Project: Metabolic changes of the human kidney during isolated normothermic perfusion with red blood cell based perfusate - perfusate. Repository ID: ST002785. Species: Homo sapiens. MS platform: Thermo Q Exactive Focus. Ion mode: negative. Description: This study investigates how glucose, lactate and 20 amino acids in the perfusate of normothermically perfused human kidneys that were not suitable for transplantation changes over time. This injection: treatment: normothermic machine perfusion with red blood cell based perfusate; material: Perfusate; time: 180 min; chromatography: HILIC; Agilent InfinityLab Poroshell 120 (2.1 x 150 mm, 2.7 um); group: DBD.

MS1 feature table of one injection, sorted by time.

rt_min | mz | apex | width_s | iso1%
0.31 | 661.611 | 2.4e5 | 1 | -
0.31 | 197.060 | 2.2e5 | 1 | -
0.31 | 397.108 | 2.1e5 | 1 | -
0.31 | 289.087 | 1.9e5 | 1 | -
0.31 | 381.112 | 1.9e5 | 1 | -
0.31 | 348.898 | 1.7e5 | 1 | -
0.31 | 261.838 | 1.4e5 | 1 | -
0.31 | 141.923 | 1.4e5 | 2 | -
0.31 | 197.856 | 1.2e5 | 2 | -
0.31 | 383.706 | 1.1e5 | 1 | -
0.31 | 227.071 | 1.0e5 | 2 | -
0.31 | 166.914 | 8.8e4 | 2 | -
0.31 | 658.519 | 7.4e4 | 1 | -
0.31 | 225.854 | 7.1e4 | 2 | -
0.31 | 213.851 | 7.0e4 | 2 | -
0.31 | 150.056 | 6.9e4 | 2 | -
0.31 | 179.035 | 5.0e4 | 2 | -
0.31 | 183.004 | 5.0e4 | 2 | -
0.31 | 297.243 | 4.6e4 | 4 | -
0.32 | 219.175 | 2.7e5 | 7 | 16
0.32 | 361.743 | 2.7e5 | 1 | -
0.32 | 600.551 | 2.6e5 | 2 | 46
0.32 | 456.670 | 2.6e5 | 1 | 34
0.32 | 459.669 | 2.5e5 | 1 | -
0.32 | 338.760 | 2.5e5 | 3 | 33
0.32 | 259.864 | 2.2e5 | 2 | -
0.32 | 249.970 | 2.2e5 | 2 | -
0.32 | 438.686 | 2.1e5 | 3 | 41
0.32 | 461.669 | 2.1e5 | 1 | -
0.32 | 562.593 | 2.0e5 | 1 | 43
0.32 | 697.481 | 2.0e5 | 2 | 70
0.32 | 360.785 | 2.0e5 | 2 | -
0.32 | 106.926 | 2.0e5 | 2 | -
0.32 | 312.790 | 1.8e5 | 2 | -
0.32 | 662.611 | 1.7e5 | 1 | -
0.32 | 300.775 | 1.5e5 | 2 | -
0.32 | 258.865 | 1.5e5 | 2 | -
0.32 | 138.890 | 1.5e5 | 2 | -
0.32 | 412.714 | 1.5e5 | 2 | -
0.32 | 200.850 | 1.4e5 | 2 | -
0.32 | 538.611 | 1.3e5 | 2 | 38
0.32 | 560.593 | 1.3e5 | 2 | -
0.32 | 642.550 | 1.3e5 | 2 | -
0.32 | 561.594 | 1.3e5 | 2 | -
0.32 | 238.815 | 1.3e5 | 3 | -
0.32 | 614.559 | 1.2e5 | 1 | 50
0.32 | 243.066 | 1.2e5 | 1 | -
0.32 | 113.926 | 1.1e5 | 2 | -
0.32 | 108.922 | 1.1e5 | 1 | -
0.32 | 643.550 | 1.1e5 | 1 | -
0.32 | 200.858 | 1.1e5 | 1 | -
0.32 | 100.933 | 1.1e5 | 2 | -
0.32 | 335.745 | 1.1e5 | 2 | -
0.32 | 597.556 | 1.0e5 | 2 | -
0.32 | 660.517 | 1.0e5 | 1 | -
0.32 | 559.594 | 9.9e4 | 2 | -
0.32 | 257.846 | 9.9e4 | 6 | -
0.32 | 263.818 | 9.9e4 | 2 | -
0.32 | 504.940 | 9.8e4 | 2 | -
0.32 | 336.742 | 9.8e4 | 3 | -
0.32 | 300.979 | 9.7e4 | 2 | -
0.32 | 88.004 | 9.5e4 | 2 | -
0.32 | 662.517 | 9.0e4 | 2 | 53
0.32 | 442.701 | 9.0e4 | 2 | -
0.32 | 659.519 | 8.7e4 | 2 | -
0.32 | 186.925 | 8.7e4 | 2 | -
0.32 | 661.519 | 8.7e4 | 1 | -
0.32 | 149.060 | 8.6e4 | 1 | -
0.32 | 130.905 | 8.5e4 | 2 | -
0.32 | 100.926 | 8.4e4 | 1 | -
0.32 | 598.556 | 8.3e4 | 2 | -
0.32 | 233.825 | 8.0e4 | 3 | -
0.32 | 512.640 | 7.9e4 | 2 | -
0.32 | 242.850 | 7.8e4 | 1 | -
0.32 | 797.403 | 7.5e4 | 1 | -
0.32 | 140.932 | 7.5e4 | 1 | -
0.32 | 556.596 | 7.5e4 | 2 | -
0.32 | 264.968 | 7.1e4 | 2 | -
0.32 | 297.781 | 6.9e4 | 2 | -
0.32 | 142.924 | 6.6e4 | 2 | -
0.32 | 802.396 | 6.4e4 | 1 | -
0.32 | 337.841 | 6.1e4 | 2 | -
0.32 | 557.597 | 6.1e4 | 1 | -
0.32 | 558.595 | 5.8e4 | 1 | -
0.32 | 83.025 | 5.5e4 | 1 | -
0.32 | 315.770 | 5.4e4 | 2 | -
0.32 | 179.071 | 4.9e4 | 2 | -
0.32 | 395.712 | 4.4e4 | 2 | -
0.32 | 346.992 | 4.1e4 | 2 | -
0.32 | 144.045 | 3.6e4 | 3 | -
0.32 | 436.691 | 3.5e4 | 4 | -
0.33 | 198.931 | 1.3e5 | 4 | -
0.33 | 147.946 | 7.8e4 | 8 | -
0.33 | 358.790 | 5.7e4 | 1 | -
0.33 | 123.988 | 5.4e4 | 68 | -
0.33 | 320.775 | 4.4e4 | 2 | -
0.33 | 336.766 | 3.5e4 | 4 | -
0.33 | 300.784 | 2.9e4 | 2 | -
0.33 | 138.910 | 7.5e4 | 10 | -
0.33 | 221.067 | 3.9e4 | 5 | -
